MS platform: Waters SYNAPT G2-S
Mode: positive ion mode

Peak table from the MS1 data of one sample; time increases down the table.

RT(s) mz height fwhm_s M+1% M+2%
283 117.9351 1.5e3 241 - -
283 237.1089 5.6e2 25 - -
283 291.8568 5.0e2 23 - -
283 138.9641 4.7e2 28 - -
283 177.9006 4.0e2 81 - -
283 177.1275 3.8e2 40 - -
283 179.9906 3.7e2 76 - -
283 285.8785 3.2e2 16 - -
283 219.8968 2.7e2 112 - -
283 230.8909 2.4e2 64 - -
283 195.1209 2.1e2 31 - -
283 179.1064 2.1e2 53 - -
287 149.9066 7.5e2 89 - -
287 213.9222 7.4e2 224 - -
287 192.9369 3.8e2 40 - -
287 247.1313 3.8e2 28 - -
287 405.2444 2.4e2 71 - -
287 110.0088 2.3e2 135 - -
287 226.9501 2.0e2 44 - -
290 222.9611 5.2e2 40 - -
290 269.1356 4.8e2 20 - -
290 214.9159 4.5e2 51 - -
290 241.8858 2.9e2 28 - -
290 296.9048 2.7e2 59 - -
290 217.8851 2.4e2 51 - -
290 189.9369 2.2e2 40 - -
290 190.9544 1.9e2 36 - -
290 115.9781 1.4e2 23 - -
295 266.9141 6.0e2 148 - -
295 161.0964 5.5e2 44 - -
295 242.8919 5.2e2 84 - -
295 270.9177 2.6e2 25 - -
295 830.7332 2.2e2 33 - -
295 135.0439 2.1e2 35 - -
295 182.9330 1.8e2 25 - -
295 212.8815 1.7e2 28 - -
295 236.1677 1.6e2 36 - -
298 102.9547 6.0e2 25 - -
298 250.9533 5.9e2 16 - -
298 414.2678 5.4e2 96 - -
298 133.9116 3.8e2 31 - -
298 288.8634 2.8e2 56 - -
298 210.9408 2.5e2 44 - -
298 275.8830 2.5e2 33 - -
298 159.9647 2.1e2 56 - -
303 385.8397 3.8e2 59 - -
303 367.8257 2.8e2 199 - -
303 243.8974 2.8e2 53 - -
303 402.8056 2.6e2 23 - -
306 182.0578 3.3e2 156 - -
306 174.9383 2.6e2 104 - -
306 105.9632 2.2e2 89 - -
306 121.9581 1.9e2 20 - -
306 110.9759 1.7e2 41 - -
306 347.8533 1.6e2 23 - -
311 237.9342 5.9e2 23 - -
311 213.8874 5.0e2 96 - -
311 219.9295 4.0e2 61 - -
311 158.1180 3.1e2 59 - -
311 168.9207 2.8e2 33 - -
311 776.9986 2.7e2 28 - -
311 234.8638 2.5e2 25 - -
314 196.9120 9.5e2 232 - -
314 365.1059 6.4e2 89 - -
314 206.9444 5.5e2 25 - -
314 275.8890 3.1e2 64 - -
314 125.9719 3.0e2 161 - -
314 381.0814 2.8e2 68 - -
314 375.8480 2.6e2 35 - -
314 215.1224 2.3e2 41 - -
314 265.9009 2.3e2 31 - -
314 783.2764 2.0e2 28 - -
314 149.0245 1.8e2 44 - -
314 216.9432 1.5e2 40 - -
318 156.0419 6.8e2 87 - -
318 173.9283 4.4e2 31 - -
318 192.9357 3.9e2 28 - -
318 196.8858 3.4e2 79 - -
318 116.9765 3.0e2 56 - -
318 230.8874 2.5e2 20 - -
318 291.1554 1.5e2 25 - -
323 290.8574 1.7e3 264 - -
323 209.9276 1.5e3 236 17 -
323 142.9664 1.1e3 245 - -
323 156.8900 1.0e3 252 20 -
323 243.8987 5.1e2 48 - -
323 173.9306 4.2e2 72 - -
323 215.8886 3.7e2 59 - -
323 226.1572 3.3e2 40 - -
323 213.1096 3.3e2 25 - -
323 282.2184 2.9e2 31 - -
323 130.0080 2.7e2 59 - -
323 221.1625 2.1e2 44 - -
323 239.9579 2.0e2 28 - -
323 251.9084 1.9e2 28 - -
326 117.9597 1.0e3 241 - -
326 193.9161 9.8e2 72 - -
326 223.9064 8.5e2 232 - -
326 192.9290 5.6e2 100 - -
326 234.0807 4.9e2 16 - -
326 169.9325 3.7e2 68 - -
326 127.9734 2.4e2 40 - -
331 309.9358 1.6e3 245 23 -
331 365.1027 4.7e2 23 - -
331 357.8383 3.5e2 25 - -
331 201.9547 3.2e2 96 - -
331 156.9635 2.9e2 51 - -
331 193.1294 2.8e2 31 - -
331 140.9961 2.6e2 33 - -
331 132.9538 2.3e2 72 - -
331 115.9401 2.2e2 44 - -
334 242.8887 3.7e2 31 - -
334 177.1274 3.1e2 28 - -
334 225.9121 2.3e2 71 - -
334 182.9629 2.2e2 28 - -
339 782.7752 6.1e2 36 - -
339 113.9404 3.1e2 31 - -
339 833.2450 2.9e2 40 - -
339 280.0970 2.2e2 43 - -
339 105.9541 1.6e2 16 - -
342 227.8836 8.9e2 51 - -
342 209.9422 4.9e2 69 - -
342 652.9895 4.5e2 25 60 -
342 783.7972 4.4e2 41 - -
342 617.4509 4.2e2 28 - -
346 648.0016 1.7e3 23 148 -
346 648.1704 1.3e3 25 98 -
346 714.5274 9.8e2 28 - -
346 720.1851 8.8e2 28 - -
346 777.5950 8.1e2 20 - -
346 658.4998 7.2e2 33 - -
346 777.8023 5.7e2 23 - -
346 782.7842 5.4e2 40 - -
346 777.4043 4.4e2 32 - -
346 647.8355 3.5e2 16 - -
351 141.9836 1.6e3 284 - -
351 235.1301 5.1e2 56 - -
351 199.1801 4.7e2 28 - -
351 289.1397 4.7e2 23 - -
351 102.9548 4.7e2 48 - -
351 291.8584 4.0e2 41 - -
351 313.8814 2.9e2 51 - -
351 288.9197 2.6e2 28 - -
354 756.6107 9.1e2 23 - -
354 755.8749 8.8e2 36 - -
354 267.1199 6.7e2 20 - -
354 797.7427 4.7e2 33 - -
354 647.8486 3.7e2 36 - -
354 100.5106 3.2e2 28 - -
354 243.8823 2.8e2 92 - -
359 613.1687 1.2e3 12 - -
359 771.7863 5.5e2 23 67 -
362 750.8769 1.7e3 13 - -
362 215.1254 6.5e2 45 - -
367 799.3923 1.1e3 34 - -
379 796.7773 1.6e3 24 - -
383 191.1040 1.7e3 50 - -
383 797.0833 1.2e3 33 - -
392 233.0779 1.1e3 37 - -
396 141.9587 1.2e3 54 - -
396 167.9175 1.1e3 37 - -
396 245.8943 1.0e3 29 - -
396 208.9435 7.3e2 41 - -
404 847.5540 1.7e3 29 - -
404 813.8412 9.7e2 37 - -
408 813.2976 1.1e3 29 - -
412 715.1966 1.6e3 54 - -
412 290.8575 9.5e2 49 - -
412 130.9663 7.4e2 37 - -
417 848.0813 1.3e3 46 - -
417 125.9866 8.5e2 41 - -
420 317.1707 8.6e2 66 - -
420 813.3921 6.2e2 53 - -
425 748.3709 1.4e3 29 - -
425 715.3633 1.4e3 41 - -
425 184.8857 1.3e3 94 - -
425 846.6093 1.1e3 32 - -
425 771.2856 8.3e2 42 - -
432 375.2114 1.2e3 41 - -
432 458.8993 8.8e2 63 - -
437 159.1172 1.1e3 41 - -
441 715.0320 1.5e3 73 - -
441 117.9597 1.5e3 121 - -
441 173.0785 1.1e3 99 - -
441 194.1177 8.7e2 70 - -
441 447.2526 7.3e2 24 - -
446 185.1145 9.4e2 42 - -
446 263.1623 8.1e2 41 - -
449 233.1516 1.4e3 29 - -
449 249.1456 5.7e2 25 - -
454 319.1875 1.5e3 32 - -
454 247.1302 1.4e3 41 - -
454 715.5285 1.1e3 75 - -
454 653.4037 7.9e2 34 - -
458 457.2702 1.3e3 24 - -
458 748.5029 1.2e3 29 - -
461 714.8625 8.4e2 37 - -
461 119.0869 7.4e2 54 - -
461 171.1495 7.4e2 70 - -
470 477.2743 6.1e2 41 - -
